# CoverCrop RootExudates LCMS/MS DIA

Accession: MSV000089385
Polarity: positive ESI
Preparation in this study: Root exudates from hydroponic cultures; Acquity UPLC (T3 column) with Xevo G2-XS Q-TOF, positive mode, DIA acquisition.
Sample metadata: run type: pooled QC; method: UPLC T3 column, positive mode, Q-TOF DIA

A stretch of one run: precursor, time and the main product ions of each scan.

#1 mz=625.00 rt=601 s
570.3087 999
548.2955 938
105.0699 888
592.3214 837
526.2820 711
614.3345 696
570.8105 649
548.7979 593
592.8229 556
614.8352 430
371.1636 421
526.7843 413
504.2699 397
201.0472 376
279.0946 376
339.1585 358
415.3028 300
98.9617 270
84.9602 261
531.3515 252
571.3104 234
593.3275 229

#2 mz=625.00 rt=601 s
570.3083 999
592.3217 935
105.0703 887
548.2952 841
614.3353 779
570.8104 610
592.8230 592
526.2825 538
614.8361 532
371.1633 505
548.7963 490
279.0942 419
339.1584 413
201.0471 370
415.3037 293
575.3774 292
526.7831 284
98.9620 278
504.2686 250
84.9598 249
571.3144 233
593.3237 229

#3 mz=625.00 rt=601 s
592.3217 999
614.3337 931
105.0700 916
570.3082 876
548.2953 690
371.1629 660
592.8234 605
614.8357 588
570.8105 572
279.0942 425
526.2822 411
339.1581 407
548.7980 407
201.0464 370
575.3777 340
415.3031 292
84.9603 273
98.9615 262
593.3244 250
615.3389 248
526.7845 223
319.2246 201

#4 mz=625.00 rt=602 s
614.3347 999
592.3209 961
371.1623 886
570.3076 860
105.0700 826
592.8224 691
614.8348 652
548.2952 555
570.8111 552
339.1584 540
279.0936 524
201.0460 450
575.3766 386
98.9615 344
548.7960 338
84.9600 315
526.2831 301
619.4032 294
593.3248 275
415.3023 272
615.3367 271
319.2249 253

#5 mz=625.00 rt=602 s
371.1628 999
614.3345 792
592.3207 671
105.0701 651
614.8361 517
570.3084 504
279.0935 494
592.8232 487
201.0465 436
339.1581 433
619.4030 365
98.9616 345
570.8094 336
575.3761 302
84.9598 295
548.2949 291
365.1466 268
319.2248 232
100.0758 210
372.1668 209
227.2012 205
615.3359 203

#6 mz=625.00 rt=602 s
371.1628 999
614.3339 492
592.3215 414
105.0701 400
279.0939 396
619.4031 366
201.0466 365
339.1577 356
614.8372 346
570.3077 284
592.8222 280
98.9615 278
365.1453 273
84.9599 264
459.3282 211
100.0762 202
570.8098 181
575.3775 181
372.1668 180
319.2245 175
227.2010 171
301.0752 160

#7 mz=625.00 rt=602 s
371.1631 999
279.0937 393
201.0467 370
339.1581 318
619.4034 296
614.3341 277
98.9617 264
105.0702 264
365.1463 255
84.9600 232
459.3289 220
592.3213 200
614.8368 200
372.1673 193
319.2240 190
227.2016 185
100.0757 155
301.0764 147
592.8225 147
424.1451 142
570.3076 138
100.9580 119

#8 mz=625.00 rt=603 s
371.1635 999
279.0939 389
201.0464 337
98.9620 275
365.1451 271
619.4023 263
339.1585 252
459.3289 246
84.9599 228
372.1667 178
319.2245 176
100.0763 171
424.1459 162
614.3337 154
301.0757 151
227.2010 150
105.0705 149
406.1742 124
592.3212 115
100.9575 101
614.8344 96
124.0872 91

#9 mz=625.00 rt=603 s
371.1626 999
279.0941 386
201.0465 329
98.9617 259
365.1458 254
84.9601 204
459.3293 199
619.4036 194
372.1677 186
339.1576 180
424.1451 175
100.0762 169
319.2240 155
227.2006 142
301.0756 125
406.1728 113
124.0876 93
100.9571 88
124.9652 88
390.1940 86
321.2389 82
105.0702 78

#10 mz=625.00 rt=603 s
371.1629 999
279.0941 339
201.0468 320
365.1460 256
98.9617 242
84.9598 198
372.1663 195
459.3293 178
339.1587 170
100.0764 147
301.0750 139
424.1449 138
406.1719 129
319.2243 127
227.2010 118
619.4026 107
124.0872 102
100.9570 95
503.3558 89
124.9649 88
69.9940 72
229.1428 69

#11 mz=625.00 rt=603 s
371.1631 999
279.0936 309
201.0470 302
365.1458 284
98.9619 232
84.9600 211
372.1668 187
319.2245 160
100.0765 156
424.1453 156
459.3294 140
503.3570 122
339.1584 120
406.1729 119
301.0771 115
227.2010 106
100.9577 96
124.0868 95
124.9649 80
69.9940 72
229.1417 72
619.4006 63

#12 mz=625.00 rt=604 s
371.1637 999
201.0470 324
279.0942 319
365.1455 267
98.9618 254
84.9598 195
503.3556 168
372.1665 167
424.1457 163
100.0759 159
301.0762 137
227.2016 134
319.2243 122
406.1742 109
339.1595 105
100.9584 104
459.3293 100
124.0879 98
124.9658 91
69.9943 88
390.1970 83
321.2405 74
